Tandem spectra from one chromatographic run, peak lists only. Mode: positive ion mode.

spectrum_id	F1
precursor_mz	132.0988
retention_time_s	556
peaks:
(86.096, 999)
(87.098, 214)
(101.009, 253)
(116.967, 159)
(132.101, 828)
//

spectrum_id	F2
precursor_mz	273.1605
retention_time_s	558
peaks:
(192.129, 976)
(232.116, 848)
(271.156, 825)
(271.186, 999)
//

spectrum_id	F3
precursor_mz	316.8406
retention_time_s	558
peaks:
(175.087, 201)
(208.903, 108)
(209.905, 159)
(247.230, 78)
(272.085, 118)
(315.176, 999)
//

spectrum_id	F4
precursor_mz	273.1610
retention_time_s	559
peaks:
(121.099, 955)
(271.109, 999)
(271.149, 999)
//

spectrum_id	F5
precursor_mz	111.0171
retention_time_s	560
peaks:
(110.071, 999)
(111.054, 453)
(111.069, 659)
(111.088, 386)
//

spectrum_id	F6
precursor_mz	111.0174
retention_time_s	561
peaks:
(91.004, 812)
(100.012, 999)
(107.005, 796)
(107.077, 102)
//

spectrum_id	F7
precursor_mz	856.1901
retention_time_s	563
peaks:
(223.059, 774)
(267.019, 428)
(285.007, 760)
(286.005, 470)
(347.962, 419)
(355.072, 806)
(357.080, 875)
(371.093, 649)
(372.091, 433)
(373.097, 999)
(374.095, 437)
(375.085, 751)
(445.121, 580)
(604.778, 497)
//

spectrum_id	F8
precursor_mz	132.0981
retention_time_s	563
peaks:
(86.099, 237)
(114.053, 186)
(115.963, 133)
(132.099, 999)
//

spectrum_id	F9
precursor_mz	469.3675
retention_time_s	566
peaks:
(80.947, 832)
(89.061, 814)
(151.147, 999)
(185.891, 731)
(287.178, 509)
(302.076, 897)
(337.096, 832)
(423.049, 777)
(423.981, 620)
(427.242, 758)
(436.311, 546)
(453.342, 536)
(454.339, 666)
(464.994, 841)
//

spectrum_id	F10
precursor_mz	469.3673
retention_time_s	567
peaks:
(107.965, 999)
(173.156, 887)
(249.887, 571)
(282.797, 734)
(287.167, 622)
(287.730, 255)
(288.184, 683)
(302.135, 530)
(319.827, 184)
(355.250, 806)
//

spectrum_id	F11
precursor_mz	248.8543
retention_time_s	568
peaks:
(80.946, 999)
(82.946, 240)
(88.928, 45)
(190.096, 198)
(207.141, 145)
(208.139, 178)
//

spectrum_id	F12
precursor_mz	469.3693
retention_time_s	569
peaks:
(129.045, 189)
(135.003, 778)
(138.050, 620)
(154.087, 768)
(162.899, 768)
(188.103, 999)
(256.068, 726)
(257.962, 936)
(265.920, 694)
(290.093, 788)
(325.137, 189)
(336.813, 736)
(353.800, 431)
(357.202, 578)
//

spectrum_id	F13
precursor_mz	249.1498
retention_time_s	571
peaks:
(80.950, 999)
(82.943, 304)
(196.811, 103)
(207.112, 500)
(207.862, 413)
//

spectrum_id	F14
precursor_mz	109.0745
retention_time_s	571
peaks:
(99.513, 281)
(100.399, 37)
(109.076, 999)
//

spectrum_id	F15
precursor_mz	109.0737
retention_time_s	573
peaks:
(108.517, 339)
(109.034, 229)
(109.075, 999)
//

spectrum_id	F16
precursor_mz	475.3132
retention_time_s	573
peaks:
(80.945, 999)
(156.913, 624)
(163.074, 616)
(180.869, 699)
(238.918, 608)
(269.092, 308)
(269.132, 441)
(304.119, 541)
(306.807, 815)
(309.109, 400)
(335.133, 541)
(340.893, 441)
(342.776, 466)
(404.975, 383)
//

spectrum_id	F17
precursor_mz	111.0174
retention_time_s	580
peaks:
(101.013, 999)
//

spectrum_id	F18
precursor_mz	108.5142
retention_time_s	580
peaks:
(107.966, 679)
(108.084, 999)
//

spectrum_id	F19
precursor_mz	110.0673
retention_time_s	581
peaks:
(97.009, 202)
(98.959, 184)
(106.012, 236)
(110.070, 999)
//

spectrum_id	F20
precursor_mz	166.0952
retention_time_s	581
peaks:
(108.063, 239)
(122.081, 206)
(124.094, 200)
(138.101, 192)
(149.087, 206)
(149.939, 100)
(166.097, 999)
//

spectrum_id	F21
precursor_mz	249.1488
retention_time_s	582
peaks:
(80.947, 999)
(140.096, 472)
(240.252, 125)
//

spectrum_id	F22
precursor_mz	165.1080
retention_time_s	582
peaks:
(83.062, 738)
(126.050, 999)
(137.104, 806)
(148.086, 840)
//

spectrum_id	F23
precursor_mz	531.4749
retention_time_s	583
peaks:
(190.899, 561)
(225.073, 510)
(226.953, 612)
(298.857, 704)
(301.041, 805)
(312.829, 642)
(337.200, 622)
(400.808, 449)
(456.770, 459)
(487.374, 693)
(491.017, 989)
(525.991, 999)
(529.144, 581)
(529.765, 846)
//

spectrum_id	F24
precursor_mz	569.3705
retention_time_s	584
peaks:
(200.108, 42)
(226.943, 99)
(233.076, 61)
(240.897, 141)
(366.962, 119)
(436.993, 99)
(458.255, 153)
(494.948, 94)
(528.992, 153)
(567.749, 120)
(567.844, 190)
(569.377, 999)
//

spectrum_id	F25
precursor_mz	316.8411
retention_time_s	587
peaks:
(133.005, 290)
(217.943, 154)
(249.156, 161)
(250.855, 263)
(257.098, 131)
(262.209, 114)
(299.162, 186)
(315.175, 999)
//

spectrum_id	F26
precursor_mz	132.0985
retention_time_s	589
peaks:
(86.096, 444)
(115.962, 134)
(132.100, 999)
//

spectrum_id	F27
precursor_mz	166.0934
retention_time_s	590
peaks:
(80.948, 603)
(107.060, 781)
(124.082, 950)
(125.086, 999)
//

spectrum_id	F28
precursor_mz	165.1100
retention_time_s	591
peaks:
(105.062, 683)
(108.073, 400)
(123.063, 799)
(124.083, 999)
(125.089, 591)
(137.106, 458)
(138.031, 641)
(147.095, 783)
(148.086, 591)
//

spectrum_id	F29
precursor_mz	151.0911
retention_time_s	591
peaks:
(107.085, 251)
(151.094, 999)
//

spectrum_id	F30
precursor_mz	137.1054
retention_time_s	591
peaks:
(80.949, 448)
(132.409, 51)
(137.107, 999)
//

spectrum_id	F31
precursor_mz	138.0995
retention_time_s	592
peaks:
(137.095, 198)
(137.110, 299)
(138.100, 999)
//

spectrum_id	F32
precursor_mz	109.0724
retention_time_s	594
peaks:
(101.964, 37)
(109.075, 999)
//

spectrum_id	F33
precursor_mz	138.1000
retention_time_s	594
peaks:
(121.071, 73)
(138.101, 999)
//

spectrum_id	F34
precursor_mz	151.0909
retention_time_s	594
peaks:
(110.066, 999)
//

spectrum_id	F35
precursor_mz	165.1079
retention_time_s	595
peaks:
(83.059, 77)
(95.085, 68)
(98.068, 76)
(125.082, 81)
(137.068, 67)
(148.087, 60)
(165.112, 999)
//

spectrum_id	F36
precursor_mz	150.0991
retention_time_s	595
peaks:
(110.070, 254)
(150.102, 999)
//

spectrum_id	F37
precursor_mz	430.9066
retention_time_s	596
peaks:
(90.968, 110)
(158.964, 320)
(172.026, 157)
(195.044, 163)
(206.902, 85)
(216.917, 77)
(226.948, 999)
(242.846, 163)
(294.937, 220)
(366.168, 116)
(366.798, 85)
(368.875, 167)
(429.254, 226)
//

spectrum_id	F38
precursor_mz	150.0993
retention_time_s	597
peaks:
(82.944, 75)
(110.082, 78)
(134.067, 69)
(150.100, 999)
//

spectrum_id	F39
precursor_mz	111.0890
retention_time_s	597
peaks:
(110.070, 234)
(110.094, 57)
(110.871, 17)
(111.091, 999)
//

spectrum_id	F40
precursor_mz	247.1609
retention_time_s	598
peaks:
(124.088, 999)
(125.083, 116)
(133.970, 48)
(165.110, 60)
(173.898, 67)
(187.117, 52)
(189.113, 69)
(206.137, 97)
(207.122, 84)
(211.928, 72)
(212.914, 73)
(218.041, 42)
(229.988, 51)
(247.163, 380)
//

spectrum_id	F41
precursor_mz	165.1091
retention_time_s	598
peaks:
(84.959, 359)
(88.948, 339)
(116.967, 306)
(124.083, 999)
(124.108, 382)
(124.952, 368)
(125.082, 502)
(125.106, 411)
(125.983, 435)
(128.967, 359)
(134.959, 368)
(141.985, 349)
(145.992, 430)
(148.087, 301)
//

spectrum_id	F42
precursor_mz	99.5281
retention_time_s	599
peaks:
(79.017, 131)
(84.948, 31)
(87.003, 187)
(88.022, 999)
(89.005, 37)
(96.006, 119)
(97.007, 261)
(97.027, 479)
//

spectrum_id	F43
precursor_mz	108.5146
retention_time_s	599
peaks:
(78.998, 352)
(87.002, 659)
(88.025, 392)
(89.940, 264)
(89.963, 622)
(90.946, 999)
(96.006, 487)
(98.012, 567)
(98.036, 86)
(98.960, 52)
(99.007, 116)
//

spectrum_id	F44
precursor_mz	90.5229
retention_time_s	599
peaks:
(79.017, 888)
(88.021, 999)
//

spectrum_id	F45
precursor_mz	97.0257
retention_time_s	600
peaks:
(87.007, 999)
//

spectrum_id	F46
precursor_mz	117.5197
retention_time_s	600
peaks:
(75.942, 624)
(90.948, 798)
(97.993, 644)
(99.945, 717)
(108.019, 999)
//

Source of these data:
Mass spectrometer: maXis
Run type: pooled QC
Method: C18 reverse phase, ESI positive, maXis
Data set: Shiseido skin samples
